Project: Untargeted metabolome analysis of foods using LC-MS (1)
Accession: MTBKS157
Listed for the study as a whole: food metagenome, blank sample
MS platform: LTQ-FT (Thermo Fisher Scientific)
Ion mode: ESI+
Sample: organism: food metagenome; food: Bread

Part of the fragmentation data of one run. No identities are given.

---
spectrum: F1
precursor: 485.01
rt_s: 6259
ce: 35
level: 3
mz: [464.860, 269.221, 163.240]
rel_int: [1000, 472, 89]

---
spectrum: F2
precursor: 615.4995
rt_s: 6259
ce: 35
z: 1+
mz: [597.592, 559.500, 557.508, 545.572, 541.620, 531.480, 523.576, 517.542, 505.590, 503.550, 489.559, 485.513, 425.473, 399.436]
rel_int: [1000, 100, 45, 77, 118, 113, 448, 124, 141, 95, 51, 49, 55, 49]

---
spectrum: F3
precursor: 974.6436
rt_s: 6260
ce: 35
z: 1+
mz: [957.926, 907.987, 695.559, 684.476, 683.624, 683.012, 681.538, 631.438, 629.548, 615.204, 556.059, 531.285, 367.684, 333.413]
rel_int: [531, 366, 690, 442, 494, 1000, 404, 629, 462, 344, 457, 471, 380, 364]

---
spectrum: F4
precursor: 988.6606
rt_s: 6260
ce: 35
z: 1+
mz: [958.541, 925.844, 921.789, 873.915, 777.646, 760.238, 759.395, 723.826, 616.603, 615.504, 610.392, 598.677, 597.656, 517.578]
rel_int: [113, 87, 49, 53, 118, 103, 169, 62, 465, 1000, 54, 51, 159, 65]

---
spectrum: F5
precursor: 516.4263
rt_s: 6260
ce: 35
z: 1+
mz: [484.978, 484.305, 466.657, 327.234, 268.998, 180.964, 163.141]
rel_int: [513, 66, 57, 65, 1000, 75, 30]

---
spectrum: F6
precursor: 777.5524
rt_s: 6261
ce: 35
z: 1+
mz: [759.737, 741.621, 723.563, 705.662, 639.520, 615.562]
rel_int: [81, 97, 72, 43, 34, 1000]

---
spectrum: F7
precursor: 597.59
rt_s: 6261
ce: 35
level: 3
mz: [579.636, 561.726, 541.453, 539.596, 523.526, 505.574, 477.372, 443.565, 431.708, 385.509, 339.333, 325.395, 295.207, 221.268]
rel_int: [320, 83, 938, 74, 1000, 570, 101, 89, 84, 115, 74, 106, 92, 82]

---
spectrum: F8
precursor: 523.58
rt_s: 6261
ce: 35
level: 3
mz: [505.554, 487.777, 463.609, 441.704, 439.529, 425.416, 409.452, 383.268, 381.264, 367.467, 355.608, 339.433, 283.329, 199.346]
rel_int: [1000, 105, 74, 87, 96, 117, 102, 130, 123, 97, 85, 91, 126, 87]

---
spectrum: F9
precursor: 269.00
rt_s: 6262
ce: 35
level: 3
mz: [181.072, 163.094]
rel_int: [1000, 241]

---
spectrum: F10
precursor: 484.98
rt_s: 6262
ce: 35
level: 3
mz: [359.475, 269.061]
rel_int: [124, 1000]

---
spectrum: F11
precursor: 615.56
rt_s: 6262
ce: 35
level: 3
mz: [597.594, 587.708, 561.734, 559.764, 545.559, 541.572, 531.460, 523.628, 517.474, 505.576, 503.528, 461.437, 383.538, 241.120]
rel_int: [1000, 90, 94, 95, 93, 229, 212, 397, 96, 127, 153, 155, 98, 96]

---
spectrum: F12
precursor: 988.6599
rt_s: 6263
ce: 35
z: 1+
mz: [956.519, 937.905, 903.342, 837.796, 760.428, 759.602, 723.713, 687.933, 682.723, 616.612, 615.422, 611.426, 597.668, 547.751]
rel_int: [87, 100, 99, 78, 215, 149, 61, 48, 64, 886, 1000, 69, 70, 108]

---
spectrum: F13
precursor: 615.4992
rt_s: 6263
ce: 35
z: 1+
mz: [598.652, 597.562, 579.581, 559.652, 545.526, 541.467, 531.500, 524.540, 523.495, 518.563, 517.507, 505.476, 503.580, 489.422]
rel_int: [520, 1000, 81, 95, 107, 174, 90, 220, 521, 65, 136, 144, 135, 64]

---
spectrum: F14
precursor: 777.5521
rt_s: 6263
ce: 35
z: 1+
mz: [759.717, 741.491, 723.539, 627.728, 615.555]
rel_int: [96, 59, 60, 31, 1000]

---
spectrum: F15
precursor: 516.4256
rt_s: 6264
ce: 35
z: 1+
mz: [485.069, 484.237, 466.758, 327.235, 269.010, 181.108, 163.117]
rel_int: [551, 93, 67, 100, 1000, 65, 42]

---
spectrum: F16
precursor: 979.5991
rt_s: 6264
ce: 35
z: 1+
mz: [818.578, 817.622, 700.471, 699.483, 684.454, 683.508, 537.382, 521.387]
rel_int: [46, 113, 158, 448, 338, 1000, 33, 53]

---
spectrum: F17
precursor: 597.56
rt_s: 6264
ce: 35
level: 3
mz: [579.573, 561.400, 541.542, 523.596, 513.436, 505.569, 491.630, 421.440, 379.162, 367.293, 353.349, 325.211, 319.198, 269.056]
rel_int: [400, 320, 636, 1000, 98, 493, 92, 100, 144, 106, 91, 88, 96, 182]

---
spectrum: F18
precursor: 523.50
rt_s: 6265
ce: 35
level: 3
mz: [506.730, 505.615, 487.562, 481.510, 439.552, 435.398, 425.531, 411.379, 397.317, 393.554, 353.336, 343.473, 339.438, 201.387]
rel_int: [73, 1000, 88, 90, 171, 67, 68, 104, 170, 133, 78, 63, 118, 67]

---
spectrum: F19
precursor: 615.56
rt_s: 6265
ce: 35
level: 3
mz: [597.600, 579.751, 559.553, 545.447, 541.527, 523.490, 517.632, 513.505, 505.510, 503.576, 499.594, 445.421, 353.457, 315.330]
rel_int: [1000, 96, 92, 170, 105, 279, 144, 101, 130, 124, 77, 63, 64, 102]

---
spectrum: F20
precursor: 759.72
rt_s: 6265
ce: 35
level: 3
mz: [741.557, 723.544, 655.630, 649.657, 643.714, 641.701, 639.487, 635.652, 631.744, 623.603, 601.163, 595.668, 393.234, 369.560]
rel_int: [1000, 191, 296, 132, 225, 202, 241, 106, 318, 159, 94, 145, 211, 102]

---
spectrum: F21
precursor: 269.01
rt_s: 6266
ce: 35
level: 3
mz: [181.137, 163.069]
rel_int: [1000, 293]

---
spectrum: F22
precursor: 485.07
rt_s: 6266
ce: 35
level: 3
mz: [467.221, 269.180, 180.888, 162.966]
rel_int: [154, 1000, 256, 270]

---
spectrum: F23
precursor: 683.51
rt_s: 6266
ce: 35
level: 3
mz: [522.479, 521.382, 405.169, 347.195]
rel_int: [230, 1000, 169, 77]

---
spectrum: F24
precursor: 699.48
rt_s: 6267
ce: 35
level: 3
mz: [681.346, 575.633, 538.361, 537.379, 519.696, 405.303, 347.235]
rel_int: [43, 43, 243, 1000, 63, 110, 43]

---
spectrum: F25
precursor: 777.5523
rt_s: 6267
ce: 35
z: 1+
mz: [759.515, 741.451, 723.463, 615.601]
rel_int: [111, 65, 51, 1000]

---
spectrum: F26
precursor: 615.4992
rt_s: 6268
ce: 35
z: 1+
mz: [598.544, 597.557, 579.470, 559.726, 545.368, 541.474, 532.590, 531.491, 524.537, 523.482, 517.446, 506.517, 505.465, 503.425]
rel_int: [490, 1000, 62, 77, 94, 163, 58, 116, 145, 450, 114, 61, 156, 102]

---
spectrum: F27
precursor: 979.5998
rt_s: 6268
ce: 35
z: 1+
mz: [818.713, 817.634, 700.461, 699.452, 684.482, 683.449, 537.425, 521.391]
rel_int: [81, 101, 257, 472, 372, 1000, 57, 42]

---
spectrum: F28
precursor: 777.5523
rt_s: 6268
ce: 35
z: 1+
mz: [760.468, 742.327, 724.689, 706.816, 616.603, 615.564]
rel_int: [131, 94, 58, 69, 1000, 356]

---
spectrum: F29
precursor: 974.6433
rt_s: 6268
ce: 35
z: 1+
mz: [959.189, 927.627, 909.790, 907.684, 823.139, 815.680, 810.663, 697.403, 681.718, 632.471, 630.437, 627.624, 556.114, 309.356]
rel_int: [395, 552, 537, 669, 892, 1000, 445, 478, 487, 955, 521, 860, 448, 427]

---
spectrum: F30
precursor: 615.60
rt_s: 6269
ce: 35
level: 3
mz: [597.476, 579.576, 559.560, 541.587, 531.465, 523.581, 517.626, 513.757, 505.385, 503.466, 489.473, 439.392, 423.541, 200.979]
rel_int: [1000, 91, 149, 178, 221, 427, 192, 67, 157, 204, 81, 65, 76, 73]

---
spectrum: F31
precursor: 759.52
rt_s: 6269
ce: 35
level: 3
mz: [741.693, 723.555, 705.538, 693.634, 669.591, 639.627, 626.340, 613.718, 586.635, 585.584, 553.324, 531.564, 509.809, 498.937]
rel_int: [1000, 381, 271, 239, 86, 233, 82, 258, 78, 86, 86, 82, 82, 90]

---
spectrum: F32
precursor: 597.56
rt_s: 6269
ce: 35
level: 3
mz: [579.638, 561.560, 541.477, 527.505, 523.506, 505.567, 441.514, 423.517, 409.363, 395.385, 393.488, 371.477, 365.517, 269.255]
rel_int: [778, 198, 586, 114, 1000, 812, 81, 93, 114, 94, 71, 85, 90, 95]

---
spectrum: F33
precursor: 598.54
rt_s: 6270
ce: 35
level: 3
mz: [580.456, 542.540, 524.583, 523.622, 510.840, 506.570, 505.488, 500.368, 424.615, 422.319, 398.354, 394.439, 372.503, 367.301]
rel_int: [379, 1000, 628, 590, 338, 854, 216, 211, 183, 254, 174, 226, 207, 193]

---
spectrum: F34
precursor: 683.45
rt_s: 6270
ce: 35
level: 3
mz: [522.445, 521.378, 406.344, 405.181, 347.181]
rel_int: [284, 1000, 32, 117, 72]

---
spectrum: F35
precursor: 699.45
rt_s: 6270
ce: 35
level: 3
mz: [681.436, 599.305, 538.435, 537.346, 405.256, 347.146]
rel_int: [53, 38, 257, 1000, 72, 41]

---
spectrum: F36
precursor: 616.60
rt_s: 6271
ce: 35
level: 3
mz: [598.620, 558.581, 532.822, 524.383, 518.355, 503.800, 492.384, 455.396, 448.489, 416.539, 367.424, 366.383, 358.369, 281.363]
rel_int: [1000, 90, 82, 582, 129, 69, 74, 103, 102, 89, 140, 91, 109, 106]

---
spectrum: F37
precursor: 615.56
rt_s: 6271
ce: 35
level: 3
mz: [598.566, 597.718, 559.843, 523.398, 505.723, 457.626, 449.683, 441.342, 421.764, 379.476, 341.206, 327.406, 316.325, 212.053]
rel_int: [167, 300, 270, 1000, 263, 122, 309, 210, 119, 176, 235, 281, 110, 117]

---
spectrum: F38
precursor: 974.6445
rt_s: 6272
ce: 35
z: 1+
mz: [955.580, 811.402, 718.675, 717.477, 716.423, 695.562, 661.431, 629.533, 600.032, 547.514, 515.181, 513.314, 415.240, 353.257]
rel_int: [207, 362, 667, 1000, 293, 210, 540, 649, 229, 276, 329, 252, 369, 204]

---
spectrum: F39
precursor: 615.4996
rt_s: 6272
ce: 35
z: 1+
mz: [598.646, 597.549, 579.509, 541.504, 531.466, 524.670, 523.594, 517.509, 506.519, 505.690, 503.445, 499.527, 489.459, 379.212]
rel_int: [528, 1000, 107, 167, 101, 164, 448, 126, 93, 194, 147, 70, 109, 66]

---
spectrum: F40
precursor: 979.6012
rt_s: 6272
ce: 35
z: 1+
mz: [818.671, 817.558, 700.437, 699.477, 684.439, 683.466, 537.377, 521.489, 405.254]
rel_int: [90, 120, 405, 878, 371, 1000, 52, 76, 40]

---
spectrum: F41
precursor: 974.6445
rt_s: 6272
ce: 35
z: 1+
mz: [958.355, 926.571, 908.875, 876.858, 699.396, 697.535, 632.530, 631.432, 518.398, 501.465, 497.453, 451.812, 419.167, 355.942]
rel_int: [1000, 683, 819, 822, 468, 742, 791, 791, 854, 753, 532, 482, 458, 632]

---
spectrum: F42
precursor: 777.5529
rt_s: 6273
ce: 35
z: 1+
mz: [760.708, 759.900, 742.556, 741.546, 724.642, 706.590, 640.714, 628.205, 616.576, 615.759]
rel_int: [72, 62, 116, 31, 36, 41, 61, 30, 1000, 604]

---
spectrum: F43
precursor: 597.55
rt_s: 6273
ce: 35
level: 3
mz: [579.498, 561.649, 541.647, 523.650, 521.354, 505.432, 495.756, 485.351, 482.773, 421.539, 397.240, 382.510, 381.271, 299.318]
rel_int: [330, 149, 260, 1000, 121, 517, 160, 159, 119, 240, 155, 106, 126, 159]

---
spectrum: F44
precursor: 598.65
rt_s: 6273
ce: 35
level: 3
mz: [580.590, 562.393, 556.509, 542.484, 540.999, 524.580, 506.614, 456.906, 366.505, 355.270, 354.368, 352.037, 334.348, 265.348]
rel_int: [354, 97, 95, 351, 167, 1000, 287, 82, 110, 88, 115, 120, 102, 99]

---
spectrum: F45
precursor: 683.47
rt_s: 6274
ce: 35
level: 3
mz: [522.472, 521.408, 405.209, 347.152]
rel_int: [236, 1000, 165, 40]

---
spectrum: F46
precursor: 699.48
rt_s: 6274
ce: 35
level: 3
mz: [681.431, 538.396, 537.373, 405.275, 347.196]
rel_int: [41, 276, 1000, 103, 63]

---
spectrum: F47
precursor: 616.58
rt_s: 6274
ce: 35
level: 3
mz: [601.089, 598.620, 558.404, 542.714, 524.720, 524.002, 518.474, 506.584, 472.511, 402.279, 385.392, 316.093, 241.615, 201.388]
rel_int: [102, 1000, 63, 128, 251, 89, 250, 322, 91, 88, 85, 123, 68, 75]

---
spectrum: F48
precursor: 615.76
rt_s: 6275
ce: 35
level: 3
mz: [598.552, 597.786, 544.597, 524.506, 518.502, 506.271, 495.365, 434.261, 407.898, 393.632, 385.313, 274.276, 262.133, 219.001]
rel_int: [1000, 360, 92, 385, 303, 93, 91, 98, 88, 110, 99, 87, 88, 111]

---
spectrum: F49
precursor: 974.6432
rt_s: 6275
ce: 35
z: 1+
mz: [956.084, 906.390, 892.895, 874.472, 863.786, 812.218, 718.650, 717.607, 659.407, 647.519, 631.644, 629.520, 515.262, 513.479]
rel_int: [346, 340, 260, 486, 188, 303, 645, 915, 1000, 268, 330, 312, 191, 376]

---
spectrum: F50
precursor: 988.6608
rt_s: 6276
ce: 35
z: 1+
mz: [885.513, 777.318, 759.457, 741.510, 723.655, 705.543, 631.449, 615.574, 597.768, 537.371, 521.774]
rel_int: [42, 53, 175, 35, 69, 113, 34, 1000, 48, 31, 31]

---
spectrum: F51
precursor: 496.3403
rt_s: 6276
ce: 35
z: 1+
mz: [479.362, 478.390, 184.084]
rel_int: [40, 1000, 830]

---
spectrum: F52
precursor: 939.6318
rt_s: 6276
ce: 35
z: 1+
mz: [907.232, 889.053, 822.623, 799.295, 777.530, 759.430, 723.810, 681.934, 669.868, 657.464, 643.374, 615.531, 533.720, 339.404]
rel_int: [363, 268, 252, 278, 1000, 443, 358, 343, 231, 356, 276, 526, 374, 258]

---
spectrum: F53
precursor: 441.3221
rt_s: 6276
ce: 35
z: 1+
mz: [341.377, 175.025]
rel_int: [1000, 81]

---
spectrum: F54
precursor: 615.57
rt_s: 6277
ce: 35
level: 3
mz: [609.798, 597.516, 561.763, 541.752, 531.427, 523.687, 517.429, 493.171, 489.006, 425.440, 419.584, 375.443, 327.599, 251.136]
rel_int: [103, 1000, 133, 144, 161, 149, 390, 246, 178, 185, 391, 124, 217, 153]

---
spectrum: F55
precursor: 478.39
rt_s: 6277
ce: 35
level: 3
mz: [419.338, 166.041, 163.001]
rel_int: [1000, 30, 35]

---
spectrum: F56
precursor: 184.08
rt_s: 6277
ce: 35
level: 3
mz: [166.122, 124.944, 85.918, 59.869]
rel_int: [91, 253, 1000, 111]

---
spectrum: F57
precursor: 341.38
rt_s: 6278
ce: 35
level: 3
mz: [285.351, 267.148, 249.264, 247.456, 229.262, 181.193, 152.887, 149.074, 145.303, 137.205, 124.908, 122.911, 110.917, 108.913]
rel_int: [1000, 322, 206, 309, 68, 150, 123, 125, 107, 337, 123, 246, 127, 553]

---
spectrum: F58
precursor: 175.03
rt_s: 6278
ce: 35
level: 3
mz: [156.873, 118.775, 100.869, 84.736, 74.873, 56.839]
rel_int: [380, 77, 1000, 71, 180, 281]

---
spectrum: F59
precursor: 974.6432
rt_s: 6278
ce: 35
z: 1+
mz: [956.207, 836.097, 825.844, 815.322, 660.480, 631.466, 629.512, 615.538, 611.563, 588.540, 561.022, 515.116, 393.235, 371.427]
rel_int: [302, 391, 341, 830, 1000, 834, 636, 408, 379, 712, 328, 446, 604, 423]

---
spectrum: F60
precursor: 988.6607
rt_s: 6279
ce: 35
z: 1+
mz: [956.111, 759.467, 632.569, 615.544, 597.538, 337.256]
rel_int: [50, 101, 31, 1000, 64, 36]

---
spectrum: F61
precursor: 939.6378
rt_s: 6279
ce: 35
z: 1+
mz: [922.315, 895.665, 861.307, 810.395, 779.837, 721.975, 657.874, 645.633, 642.939, 615.719, 577.632, 432.111, 418.236, 417.297]
rel_int: [948, 457, 539, 498, 588, 385, 977, 438, 475, 429, 375, 367, 523, 1000]

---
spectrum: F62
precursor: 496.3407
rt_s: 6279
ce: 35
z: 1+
mz: [479.255, 478.403, 184.067]
rel_int: [62, 1000, 865]

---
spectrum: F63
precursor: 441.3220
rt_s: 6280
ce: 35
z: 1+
mz: [341.364, 285.353, 174.968]
rel_int: [1000, 63, 104]

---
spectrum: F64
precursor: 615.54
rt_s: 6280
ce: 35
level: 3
mz: [597.533, 539.588, 523.226, 517.580, 505.438, 475.640, 449.998, 441.266, 413.453, 381.178, 369.487, 335.548, 299.437, 199.333]
rel_int: [1000, 266, 330, 275, 218, 344, 206, 201, 200, 137, 309, 197, 578, 256]

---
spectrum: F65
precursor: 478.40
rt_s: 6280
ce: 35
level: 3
mz: [419.298, 283.379]
rel_int: [1000, 84]

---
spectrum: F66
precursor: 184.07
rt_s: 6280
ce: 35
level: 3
mz: [166.144, 124.979, 85.959, 71.127, 60.004]
rel_int: [128, 449, 1000, 34, 138]

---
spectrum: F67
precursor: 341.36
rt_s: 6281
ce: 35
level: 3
mz: [323.235, 285.168, 267.252, 265.322, 249.106, 247.191, 151.050, 148.940, 137.047, 123.062, 120.928, 110.962, 109.089, 96.978]
rel_int: [97, 1000, 375, 99, 70, 86, 98, 83, 169, 233, 80, 161, 407, 128]

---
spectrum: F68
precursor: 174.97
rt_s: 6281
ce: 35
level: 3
mz: [156.880, 147.228, 118.858, 100.860, 75.043, 56.872]
rel_int: [571, 83, 248, 1000, 406, 242]

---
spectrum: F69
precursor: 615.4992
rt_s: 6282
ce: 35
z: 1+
mz: [597.541, 579.548, 559.594, 557.562, 545.495, 541.596, 531.451, 523.544, 517.439, 513.499, 505.468, 503.480, 489.373, 477.470]
rel_int: [1000, 56, 90, 52, 80, 215, 81, 434, 144, 49, 152, 155, 53, 57]

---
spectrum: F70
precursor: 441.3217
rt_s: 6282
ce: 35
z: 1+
mz: [341.422, 285.284, 174.969]
rel_int: [1000, 50, 79]

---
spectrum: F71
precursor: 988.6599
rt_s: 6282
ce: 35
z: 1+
mz: [970.600, 927.659, 890.681, 871.521, 775.740, 705.498, 696.274, 658.941, 615.663, 614.870, 613.777, 549.659, 523.515, 468.452]
rel_int: [225, 111, 122, 97, 126, 121, 100, 106, 1000, 534, 156, 152, 221, 122]

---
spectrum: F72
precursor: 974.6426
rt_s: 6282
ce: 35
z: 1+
mz: [957.711, 944.956, 925.492, 875.385, 719.633, 718.579, 717.619, 661.550, 660.756, 647.423, 631.669, 629.654, 417.451, 353.242]
rel_int: [566, 283, 376, 348, 499, 1000, 773, 309, 305, 369, 339, 816, 296, 669]

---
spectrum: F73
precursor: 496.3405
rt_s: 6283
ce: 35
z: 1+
mz: [479.431, 478.421, 183.985]
rel_int: [70, 1000, 905]

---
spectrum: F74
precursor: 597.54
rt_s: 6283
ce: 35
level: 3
mz: [579.502, 561.568, 541.519, 523.568, 521.467, 505.409, 453.333, 437.580, 421.657, 407.406, 401.538, 315.174, 313.024, 271.188]
rel_int: [356, 220, 727, 1000, 114, 713, 120, 117, 123, 153, 112, 215, 150, 172]

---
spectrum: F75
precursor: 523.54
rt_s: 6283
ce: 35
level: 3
mz: [505.429, 455.533, 431.792, 427.404, 423.657, 413.559, 397.479, 383.769, 383.150, 357.605, 339.325, 330.124, 241.068, 179.024]
rel_int: [1000, 165, 118, 82, 110, 145, 96, 163, 185, 79, 116, 141, 124, 175]

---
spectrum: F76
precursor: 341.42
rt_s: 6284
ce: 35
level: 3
mz: [323.041, 285.329, 267.203, 247.182, 207.316, 166.888, 150.989, 137.114, 134.977, 127.158, 123.017, 117.281, 110.991, 108.911]
rel_int: [358, 1000, 869, 172, 204, 170, 201, 171, 171, 168, 623, 107, 234, 323]

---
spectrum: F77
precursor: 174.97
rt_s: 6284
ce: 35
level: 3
mz: [156.893, 118.693, 100.892, 74.746, 72.620, 56.753]
rel_int: [1000, 260, 834, 768, 121, 192]

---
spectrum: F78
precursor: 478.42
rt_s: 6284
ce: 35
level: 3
mz: [419.312, 360.334]
rel_int: [1000, 36]

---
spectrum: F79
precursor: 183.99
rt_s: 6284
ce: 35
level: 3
mz: [165.847, 124.936, 85.945, 59.979]
rel_int: [99, 247, 1000, 69]

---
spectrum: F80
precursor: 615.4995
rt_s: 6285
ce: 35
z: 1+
mz: [597.503, 579.529, 559.709, 545.618, 541.459, 531.453, 523.563, 517.474, 505.506, 503.552, 499.468, 489.492, 435.416, 425.419]
rel_int: [1000, 58, 46, 56, 181, 100, 348, 129, 151, 107, 60, 61, 48, 43]

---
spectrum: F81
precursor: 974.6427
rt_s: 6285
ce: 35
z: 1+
mz: [957.506, 956.457, 901.806, 892.425, 891.688, 875.548, 854.758, 719.392, 718.487, 661.438, 660.458, 631.779, 629.732, 611.642]
rel_int: [400, 396, 352, 219, 254, 300, 236, 1000, 230, 720, 597, 680, 340, 271]

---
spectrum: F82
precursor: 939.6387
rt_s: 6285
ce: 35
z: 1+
mz: [921.201, 913.593, 891.614, 829.728, 766.617, 742.054, 739.525, 658.622, 630.935, 616.283, 599.051, 487.537, 433.192, 417.946]
rel_int: [431, 316, 314, 567, 452, 465, 447, 282, 291, 1000, 433, 325, 280, 463]

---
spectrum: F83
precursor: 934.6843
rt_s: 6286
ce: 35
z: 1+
mz: [916.606, 915.867, 785.229, 627.919, 625.535, 603.785, 586.594, 510.205, 463.083, 456.492]
rel_int: [514, 431, 818, 452, 268, 187, 310, 405, 455, 1000]

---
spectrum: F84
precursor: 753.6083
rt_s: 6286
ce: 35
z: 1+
mz: [735.643, 653.542, 619.180, 597.098, 579.663, 469.233, 430.875, 413.215, 395.184, 369.230, 341.371, 313.226]
rel_int: [50, 307, 32, 98, 276, 1000, 38, 707, 75, 100, 63, 116]

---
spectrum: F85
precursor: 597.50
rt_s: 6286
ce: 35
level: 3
mz: [579.502, 561.597, 541.490, 523.512, 505.581, 499.479, 491.474, 425.484, 413.526, 409.483, 407.439, 369.577, 313.396, 241.098]
rel_int: [375, 177, 711, 1000, 548, 73, 96, 141, 102, 82, 123, 95, 69, 128]

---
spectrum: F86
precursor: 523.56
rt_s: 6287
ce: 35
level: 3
mz: [505.423, 427.327, 425.550, 415.466, 413.455, 411.359, 407.495, 397.355, 395.460, 381.363, 367.569, 355.469, 351.555, 199.138]
rel_int: [1000, 334, 134, 146, 214, 140, 203, 205, 159, 166, 153, 146, 153, 156]

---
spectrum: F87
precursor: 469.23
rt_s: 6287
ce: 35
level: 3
mz: [430.083, 413.284, 369.510, 351.377, 331.182, 313.518, 312.909]
rel_int: [62, 1000, 63, 38, 49, 41, 85]

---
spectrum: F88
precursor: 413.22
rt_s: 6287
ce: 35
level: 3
mz: [331.122, 313.294, 295.152, 261.547, 155.126, 132.946]
rel_int: [201, 1000, 466, 99, 54, 50]

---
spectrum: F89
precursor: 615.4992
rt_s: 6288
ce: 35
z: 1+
mz: [597.664, 596.758, 579.642, 559.578, 545.460, 541.652, 531.398, 523.583, 517.497, 505.517, 503.457, 489.388, 485.432, 337.358]
rel_int: [1000, 91, 69, 88, 107, 134, 145, 445, 136, 99, 124, 82, 65, 45]

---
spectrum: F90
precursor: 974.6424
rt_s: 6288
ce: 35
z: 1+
mz: [957.896, 956.948, 925.782, 873.552, 813.606, 719.486, 718.580, 717.464, 695.774, 661.354, 630.819, 629.317, 613.478, 533.606]
rel_int: [586, 350, 396, 324, 326, 496, 1000, 642, 434, 310, 320, 583, 296, 284]

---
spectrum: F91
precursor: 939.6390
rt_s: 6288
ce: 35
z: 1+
mz: [923.647, 922.836, 922.015, 822.625, 778.543, 760.695, 738.655, 648.916, 627.352, 573.755, 560.952, 552.404, 522.438, 431.181]
rel_int: [1000, 467, 389, 353, 708, 565, 504, 408, 375, 488, 356, 678, 436, 569]
